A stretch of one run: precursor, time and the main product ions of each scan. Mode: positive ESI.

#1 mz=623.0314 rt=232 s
4-15%	183.1485,229.1555,273.1349,331.9532,413.9776,415.9733,541.0067
15-50%	393.9708,455.9867,475.9948,477.9892,558.0161
above 50% of base peak	540.0060,623.0320

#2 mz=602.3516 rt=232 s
below 4%	136.0747,245.1150,358.1167,491.2764
4-15%	70.0667,147.0755,229.1553,331.1256,346.2050,392.2177
15-50%	330.1237,489.2683,490.2694
above 50% of base peak	602.3511

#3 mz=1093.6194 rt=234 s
4-15%	227.1031,229.1537,472.2406,584.3262,638.3485,639.3590,933.5414,1032.6088,1033.6136
15-50%	345.1850,583.3239,926.5032,927.5108
above 50% of base peak	344.1811

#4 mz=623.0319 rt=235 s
4-15%	229.1551,289.9433,331.9546,351.9602,413.9778,415.9735,541.0121
15-50%	393.9712,455.9885,475.9946,477.9897,558.0165
above 50% of base peak	540.0051,623.0320

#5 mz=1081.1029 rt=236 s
4-15%	227.1013,345.1883,360.1906,409.2438,472.2410,493.2705,584.3287,638.3530,823.4219
15-50%	583.3228,926.4998,927.5016,1032.6200
above 50% of base peak	344.1812

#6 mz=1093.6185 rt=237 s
4-15%	199.1081,229.1535,345.1807,472.2424,584.3244,638.3547,928.5076,1032.6168,1033.6168
15-50%	227.1029,583.3273,926.4991,927.5013
above 50% of base peak	344.1822

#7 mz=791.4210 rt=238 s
4-15%	211.1455,258.0631,326.1419,354.1390,451.1916,563.2714,791.4100
15-50%	183.1481,230.1578,439.2899,450.1884
above 50% of base peak	229.1556,325.1404,353.1351

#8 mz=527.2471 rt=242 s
below 4%	70.0659,200.0721,252.0733,266.0862,266.1315,283.1092
4-15%	155.0808,227.1196,229.1558,255.1125,280.1447,455.1889
above 50% of base peak	527.2463

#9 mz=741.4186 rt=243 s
below 4%	183.1499,229.1548
4-15%	227.1178,231.1702,256.1167,465.2527,494.2464,606.3282
15-50%	284.1109,381.1625,493.2455
above 50% of base peak	255.1126,283.1079,380.1601

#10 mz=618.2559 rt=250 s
4-15%	281.1495,331.9535,359.1248,413.9772,455.9876,475.9922
15-50%	229.1541,331.1264,358.1191,393.9711,477.9899,558.0143
above 50% of base peak	330.1238,540.0050

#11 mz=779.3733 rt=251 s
below 4%	229.1534,263.1414,310.1448,355.1598,357.1689,454.2300,455.2100,473.2393
4-15%	226.1194,281.1474,309.1444,472.2395
above 50% of base peak	280.1439,308.1396

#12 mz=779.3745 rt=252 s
4-15%	70.0680,197.1272,226.1214,229.1528,281.1473,472.2429
15-50%	309.1451
above 50% of base peak	280.1437,308.1401

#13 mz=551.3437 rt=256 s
4-15%	70.0662,183.1488,208.0579,211.1459,230.1576,244.1299,280.1417,281.1483,308.1449,326.2097,452.2609
15-50%	182.1185,210.1118
above 50% of base peak	229.1549

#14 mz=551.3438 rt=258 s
4-15%	70.0650,183.1465,208.0556,210.1124,211.1430,230.1576,244.1261,280.1447,308.1404,314.1238,326.2056
15-50%	182.1164,452.2661
above 50% of base peak	229.1546

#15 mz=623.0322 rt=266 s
4-15%	331.9513,351.9578,395.9655,415.9726,457.9908,541.0058
15-50%	393.9699,413.9769,455.9866,475.9930,477.9900,558.0164
above 50% of base peak	540.0058,623.0333

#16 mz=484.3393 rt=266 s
below 4%	159.0773,257.1317
4-15%	142.0873,256.1307,311.2786,484.3412
above 50% of base peak	310.2739

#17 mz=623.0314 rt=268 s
4-15%	289.9422,331.9540,395.9674,415.9703,457.9868,541.0099
15-50%	393.9704,413.9786,455.9898,475.9915,477.9881,558.0152
above 50% of base peak	540.0051,623.0316

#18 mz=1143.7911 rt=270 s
below 4%	378.2654,395.2785
4-15%	394.2787
15-50%	377.2628,393.2864
above 50% of base peak	376.2597

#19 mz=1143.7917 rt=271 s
below 4%	378.2649,395.2759
4-15%	394.2779
15-50%	377.2627,393.2860
above 50% of base peak	376.2597

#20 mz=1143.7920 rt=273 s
below 4%	378.2650,395.2761
4-15%	394.2782
15-50%	377.2632,393.2867
above 50% of base peak	376.2597

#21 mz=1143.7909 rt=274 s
below 4%	378.2652,395.2814
4-15%	394.2779
15-50%	377.2632,393.2857
above 50% of base peak	376.2594

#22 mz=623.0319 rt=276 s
4-15%	289.9458,331.9547,351.9584,353.9560,393.9727,413.9746,415.9711,455.9886,541.0082
15-50%	475.9924,477.9881,558.0172
above 50% of base peak	540.0059,623.0318

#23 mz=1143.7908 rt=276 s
below 4%	378.2647,395.2723
4-15%	394.2780
15-50%	377.2628,393.2863
above 50% of base peak	376.2590

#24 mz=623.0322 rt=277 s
4-15%	289.9438,331.9543,351.9608,413.9754,415.9716,455.9876,457.9862,541.0070
15-50%	393.9714,475.9933,477.9889,558.0148
above 50% of base peak	540.0048,623.0320

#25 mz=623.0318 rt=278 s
4-15%	289.9423,331.9539,351.9598,393.9702,413.9769,415.9712,457.9826,541.0106
15-50%	455.9874,475.9923,477.9886,558.0156
above 50% of base peak	540.0060,623.0314

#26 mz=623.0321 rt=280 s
4-15%	289.9424,331.9532,351.9594,413.9768,415.9733,457.9821,541.0087
15-50%	393.9699,455.9868,475.9945,477.9888,558.0153
above 50% of base peak	540.0052,623.0309

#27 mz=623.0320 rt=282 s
4-15%	289.9414,331.9572,351.9589,373.9633,413.9789,415.9716,541.0099
15-50%	393.9708,455.9858,475.9914,477.9905,558.0174
above 50% of base peak	540.0055,623.0313

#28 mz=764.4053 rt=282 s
below 4%	147.0652,202.1154,255.1590,393.2819,395.2692,402.2150,601.3231
4-15%	129.0559,183.0992,377.2645,394.2720,401.2168
15-50%	201.1127
above 50% of base peak	376.2604

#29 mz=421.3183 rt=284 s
below 4%	218.1278,378.2616
4-15%	213.0629,292.1972,293.1894,302.1943,394.2686
15-50%	377.2623
above 50% of base peak	376.2584

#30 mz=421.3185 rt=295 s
4-15%	292.2008,293.1853,302.1873,303.1927,394.2654
15-50%	377.2640
above 50% of base peak	376.2608

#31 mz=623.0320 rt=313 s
4-15%	289.9407,331.9557,351.9598,415.9708,457.9846,541.0077
15-50%	393.9710,413.9779,455.9876,475.9921,477.9895,558.0157
above 50% of base peak	540.0059,623.0325

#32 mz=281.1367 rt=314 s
4-15%	140.0520,168.0627,186.0731,195.0709,213.0643
15-50%	194.0720
above 50% of base peak	167.0611,185.0709

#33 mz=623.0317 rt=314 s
4-15%	290.9285,331.9518,351.9631,413.9770,457.9831,475.9948,541.0104
15-50%	393.9698,415.9732,455.9884,477.9896,558.0165
above 50% of base peak	540.0052,623.0322

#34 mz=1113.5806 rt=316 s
below 4%	201.1105,255.1722
above 50% of base peak	1113.5820

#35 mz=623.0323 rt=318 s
4-15%	289.9434,331.9530,351.9622,413.9777,415.9712,457.9865,541.0090
15-50%	393.9699,455.9884,475.9934,477.9899,558.0165
above 50% of base peak	540.0060,623.0323

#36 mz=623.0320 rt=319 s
4-15%	289.9433,331.9515,351.9596,413.9781,415.9730,457.9857,541.0063
15-50%	393.9695,455.9896,475.9946,477.9884,558.0160
above 50% of base peak	540.0063,623.0319

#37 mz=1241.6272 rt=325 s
4-15%	183.1046,201.1138,401.2148
above 50% of base peak	1241.6301

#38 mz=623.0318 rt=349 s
4-15%	331.9543,353.9569,413.9768,415.9727,541.0089,619.4376,620.4449
15-50%	393.9700,455.9867,475.9920,477.9884,558.0143
above 50% of base peak	540.0054,623.0322

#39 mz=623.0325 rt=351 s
4-15%	289.9440,331.9530,351.9593,413.9767,415.9727,455.9877,457.9789,541.0071
15-50%	393.9714,475.9940,477.9880,558.0170
above 50% of base peak	540.0060,623.0324

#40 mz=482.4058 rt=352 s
4-15%	89.0608,207.0306,224.0639,283.1754,355.0723
15-50%	133.0862,226.0420,281.0524,285.0102,300.0622,301.0596
above 50% of base peak	223.0640,225.0439,299.0619

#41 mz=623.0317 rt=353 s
4-15%	331.9524,351.9620,413.9780,415.9719,457.9832,478.9923,541.0066
15-50%	393.9712,455.9873,475.9936,477.9901,558.0151
above 50% of base peak	540.0055,623.0316

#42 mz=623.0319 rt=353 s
4-15%	289.9450,331.9539,351.9610,413.9760,457.9807,541.0099
15-50%	393.9709,415.9732,455.9862,475.9918,477.9882,558.0163
above 50% of base peak	540.0056,623.0318

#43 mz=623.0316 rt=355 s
4-15%	125.9921,289.9418,331.9567,351.9618,413.9771,415.9744,541.0057
15-50%	393.9710,455.9861,475.9936,477.9883,558.0161
above 50% of base peak	540.0048,623.0320

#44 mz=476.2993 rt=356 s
below 4%	225.0366,418.2199,474.3474
4-15%	223.0607,299.0621,420.2365,473.3453
15-50%	474.2821
above 50% of base peak	476.2982

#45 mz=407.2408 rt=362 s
4-15%	265.2735,405.2567
15-50%	184.0733,264.2686
above 50% of base peak	407.2409

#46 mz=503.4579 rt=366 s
below 4%	81.0695,124.1232,365.3279,366.3314,402.3694,433.3841
4-15%	431.3706,432.3812
15-50%	123.1167,364.3220,430.3687,503.4565
above 50% of base peak	501.3752

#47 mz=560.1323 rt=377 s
4-15%	223.0640,224.0636,226.0486,227.0427,287.0077,300.0631,302.0619,356.0693,359.0672
15-50%	225.0582,301.0590,357.0687,358.0673
above 50% of base peak	560.1322

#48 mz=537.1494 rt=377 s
4-15%	224.0651,266.9977,287.0088,371.1004
15-50%	225.0441,286.0076,300.0654,303.0208,356.0706,357.0677
above 50% of base peak	223.0641,285.0089,299.0616,355.0700

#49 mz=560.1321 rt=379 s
15-50%	223.0648,224.0636,225.0565,226.0580,227.0398,286.0107,287.0067,300.0638,301.0597,302.0603,357.0673,358.0687,359.0656
above 50% of base peak	560.1333

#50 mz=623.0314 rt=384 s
4-15%	289.9422,331.9524,351.9626,413.9762,415.9729,457.9833,541.0100
15-50%	393.9702,455.9867,475.9940,477.9893,558.0167
above 50% of base peak	540.0047,623.0317

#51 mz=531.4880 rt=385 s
below 4%	430.4058
4-15%	124.1205,127.0879,393.3522,394.3609,440.3956,461.4181
15-50%	392.3519,459.4017,460.4078
above 50% of base peak	123.1161,458.3991,531.4886

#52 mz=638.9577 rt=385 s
15-50%	99.0804,157.1227,166.0900,176.1369,233.1743,351.2150,505.3284,636.3818
above 50% of base peak	117.0914,175.1339

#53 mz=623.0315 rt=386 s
4-15%	289.9443,331.9538,351.9602,413.9763,415.9713,478.9913,541.0090
15-50%	393.9704,455.9885,475.9934,477.9883,558.0165
above 50% of base peak	540.0054,623.0320

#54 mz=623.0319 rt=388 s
4-15%	289.9427,331.9553,351.9606,413.9766,415.9721,457.9812,541.0079
15-50%	393.9700,455.9865,475.9934,477.9882,558.0158
above 50% of base peak	540.0052,623.0319

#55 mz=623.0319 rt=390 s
4-15%	289.9414,331.9527,351.9589,413.9777,415.9707,457.9844,541.0081
15-50%	393.9701,455.9876,475.9938,477.9886,558.0173
above 50% of base peak	540.0052,623.0318

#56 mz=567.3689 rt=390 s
4-15%	133.0859,278.1797,280.1935,283.2630,311.2995,313.1794,328.1624
15-50%	279.1929,329.1779
above 50% of base peak	277.1772,327.1606

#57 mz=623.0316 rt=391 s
4-15%	289.9419,331.9539,351.9591,391.9730,413.9782,415.9752,541.0046
15-50%	393.9717,455.9849,475.9944,477.9898,558.0151
above 50% of base peak	540.0055,623.0332

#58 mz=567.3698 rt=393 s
below 4%	311.2994
4-15%	278.1831,279.1927,313.1840,328.1641,329.1737,567.3657
15-50%	327.1607
above 50% of base peak	277.1778

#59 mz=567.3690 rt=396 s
4-15%	107.9650,280.1989,284.2953,311.2903,312.3261,313.1814,328.1648
15-50%	278.1825,279.1932,329.1747
above 50% of base peak	277.1771,327.1606

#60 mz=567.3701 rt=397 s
below 4%	85.1020,280.2006,311.2896,312.3087,326.1527,565.5069
4-15%	279.1927,313.1788,328.1635,329.1736,567.3715
15-50%	278.1823
above 50% of base peak	277.1776,327.1611

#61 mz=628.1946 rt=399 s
4-15%	73.0475,224.0643,281.0512,286.0107
15-50%	225.0434,285.0097,300.0628,356.0711,357.0684,359.0286,371.1013
above 50% of base peak	223.0639,299.0619,355.0699

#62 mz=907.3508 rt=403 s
below 4%	87.0469,119.0858,133.0856,516.2091,691.2472,768.2848,769.2910,886.3649,888.3896
4-15%	887.3760
above 50% of base peak	907.3492

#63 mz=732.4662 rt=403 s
below 4%	109.0773,131.0711,251.2346,325.2688,591.5383,633.4656,634.4639,674.3932
4-15%	195.0032,564.5090,676.4011
15-50%	563.5057,730.4476
above 50% of base peak	732.4649

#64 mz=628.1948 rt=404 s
4-15%	91.0585,167.0568,224.0654,281.0486
15-50%	225.0424,285.0108,300.0616,356.0724,357.0669,359.0284,371.1050
above 50% of base peak	223.0652,299.0620,355.0706

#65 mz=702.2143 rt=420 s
4-15%	167.0565,281.0501,300.0622
15-50%	223.0635,225.0445,285.0102,356.0708,357.0672,360.0304,371.1012,429.0872
above 50% of base peak	299.0624,355.0696,359.0280

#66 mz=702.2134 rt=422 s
4-15%	167.0560,281.0519,300.0641
15-50%	223.0641,225.0424,285.0095,356.0713,357.0681,359.0289,360.0295,371.1024,429.0880
above 50% of base peak	299.0612,355.0697

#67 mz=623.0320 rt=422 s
4-15%	289.9427,331.9533,351.9605,413.9756,415.9735,455.9871,457.9808,541.0070
15-50%	393.9684,475.9937,477.9886,558.0157
above 50% of base peak	540.0056,623.0327

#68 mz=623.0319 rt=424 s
4-15%	329.9593,331.9545,351.9589,413.9753,415.9756,457.9845,541.0068
15-50%	393.9719,455.9856,475.9948,477.9892,558.0149
above 50% of base peak	540.0060,623.0318

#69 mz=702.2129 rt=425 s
4-15%	167.0587,357.0701
15-50%	223.0646,225.0426,285.0068,300.0589,356.0735,360.0276,371.1012,429.0905,563.5038
above 50% of base peak	299.0612,355.0713,359.0259

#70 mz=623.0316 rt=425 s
4-15%	331.9541,351.9585,413.9761,415.9724,457.9854,478.9872,541.0086
15-50%	393.9699,455.9862,475.9934,477.9892,558.0164
above 50% of base peak	540.0052,623.0315

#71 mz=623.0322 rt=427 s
4-15%	289.9413,331.9537,351.9606,413.9755,415.9720,457.9826,541.0092
15-50%	393.9696,455.9870,475.9938,477.9897,558.0170
above 50% of base peak	540.0054,623.0311

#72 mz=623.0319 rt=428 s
4-15%	289.9435,331.9552,351.9600,413.9757,415.9730,455.9860,457.9843,541.0092
15-50%	393.9715,475.9917,477.9886,558.0172
above 50% of base peak	540.0056,623.0330

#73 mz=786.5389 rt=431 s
15-50%	117.0913,195.0016,315.0866,351.1057,389.1613,445.2235,519.3038,695.4379
above 50% of base peak	184.0734,333.0951,379.1019,435.1682,565.3030,786.5435

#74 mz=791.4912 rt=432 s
below 4%	177.1135,184.0732,198.9739,315.0855,352.1063,563.5019,605.5504,661.3631,679.3695,736.4292,737.4302,788.0485
4-15%	735.4275
above 50% of base peak	791.4918

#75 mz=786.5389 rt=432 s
15-50%	117.0926,184.0727,195.0043,287.0939,315.0836,351.1107,361.0917,379.1020,435.1613,445.2237,735.4262
above 50% of base peak	333.0980,389.1585,786.5386

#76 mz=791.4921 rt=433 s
below 4%	184.0732,198.9750,375.2096,603.5435,605.5534,606.5599,679.3626,736.4226
4-15%	735.4332
above 50% of base peak	791.4902

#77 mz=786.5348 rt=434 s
15-50%	241.0881,287.0927,379.1010,418.2302,491.3021
above 50% of base peak	184.0739,195.0042,269.0823,343.1555,389.1583,417.2291,445.2185,519.2931,786.5381

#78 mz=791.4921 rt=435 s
below 4%	102.0678,117.0936,133.0866,184.0732,198.9727,279.1557,417.2244,563.5139,605.5497,736.4287
4-15%	735.4189
above 50% of base peak	791.4922

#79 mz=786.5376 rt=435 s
15-50%	177.1101,315.1593,343.1534,371.1485,379.1039,491.3018,519.2931,605.5466,735.4359
above 50% of base peak	184.0743,195.0035,269.0810,417.2263,786.5406

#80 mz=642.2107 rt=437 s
4-15%	167.0541,281.0495
15-50%	223.0639,225.0429,238.0793,300.0633,356.0703,357.0705,359.0291,371.0991
above 50% of base peak	237.0790,285.0105,299.0625,355.0704

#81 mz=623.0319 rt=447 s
4-15%	331.9541,336.2223,351.9593,413.9779,415.9717
15-50%	385.2026,393.9714,455.9890,475.9941,477.9884,558.0159
above 50% of base peak	335.2198,540.0065,623.0322

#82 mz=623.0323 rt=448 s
4-15%	331.9547,351.9603,385.2030,413.9749,415.9720,541.0087
15-50%	335.2194,393.9700,455.9857,475.9939,477.9889,558.0158
above 50% of base peak	540.0054,623.0313

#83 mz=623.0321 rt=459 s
4-15%	289.9435,331.9536,351.9587,353.9572,413.9767,541.0121
15-50%	393.9692,415.9725,455.9886,475.9941,477.9882,558.0161
above 50% of base peak	540.0057,623.0327

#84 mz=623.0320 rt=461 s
4-15%	331.9533,333.9488,351.9614,391.9734,413.9750,415.9731,541.0063
15-50%	393.9706,455.9888,475.9916,477.9886,558.0171
above 50% of base peak	540.0045,623.0312

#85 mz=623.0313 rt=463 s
4-15%	287.9479,331.9550,353.9527,373.9680,413.9770,415.9713,541.0062
15-50%	393.9720,455.9864,475.9923,477.9896,558.0184
above 50% of base peak	540.0051,623.0308

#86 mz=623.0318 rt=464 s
4-15%	289.9443,331.9549,351.9599,373.9651,541.0063
15-50%	393.9723,413.9803,415.9745,455.9857,475.9942,477.9890,558.0154
above 50% of base peak	540.0063,623.0314

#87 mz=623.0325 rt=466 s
4-15%	287.9480,289.9438,331.9530,351.9602,413.9746,415.9694,541.0107
15-50%	393.9710,455.9861,475.9944,477.9882,558.0165
above 50% of base peak	540.0047,623.0319

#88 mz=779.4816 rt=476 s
4-15%	209.9457,216.9885,447.2999,448.2931,523.2315,777.5126
15-50%	198.9737
above 50% of base peak	779.4821

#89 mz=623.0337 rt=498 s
4-15%	269.9348,289.9373,351.9632,395.9673,475.9958,620.4406,621.4098
15-50%	393.9697,415.9728,455.9839,477.9868,558.0137
above 50% of base peak	540.0046,623.0294

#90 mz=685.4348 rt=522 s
below 4%	359.0305
above 50% of base peak	685.4348

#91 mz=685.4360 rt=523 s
below 4%	685.3079
above 50% of base peak	685.4357

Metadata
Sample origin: Escherichia coli
MS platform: impact HD
Genotype: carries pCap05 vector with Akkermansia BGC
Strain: BL21
Extract: methanol-water (4:1)
Title: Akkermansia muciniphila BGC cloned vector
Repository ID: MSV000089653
